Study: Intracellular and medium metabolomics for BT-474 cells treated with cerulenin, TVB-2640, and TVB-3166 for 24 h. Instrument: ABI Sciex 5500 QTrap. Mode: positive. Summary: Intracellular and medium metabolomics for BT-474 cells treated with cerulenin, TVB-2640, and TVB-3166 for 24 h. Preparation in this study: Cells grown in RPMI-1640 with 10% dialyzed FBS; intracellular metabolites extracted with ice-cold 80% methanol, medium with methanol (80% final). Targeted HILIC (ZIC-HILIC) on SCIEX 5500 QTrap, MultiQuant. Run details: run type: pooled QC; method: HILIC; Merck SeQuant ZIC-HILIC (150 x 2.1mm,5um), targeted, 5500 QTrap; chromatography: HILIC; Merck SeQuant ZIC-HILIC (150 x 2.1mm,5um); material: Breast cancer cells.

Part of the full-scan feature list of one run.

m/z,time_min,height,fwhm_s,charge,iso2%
86.096,3.67,7.3e3,14,-,-
69.070,3.75,8.3e2,2,-,-
456.800,3.85,4.2e2,5,-,-
456.800,4.21,1.5e4,24,-,-
86.096,4.41,8.1e6,13,-,-
69.070,4.41,7.4e6,12,-,-
122.027,6.04,9.3e5,46,-,-
90.055,6.42,9.3e5,10,-,-
76.039,6.97,6.4e5,10,-,-
122.027,7.22,7.6e5,52,-,-
60.080,10.09,3.7e6,18,-,-
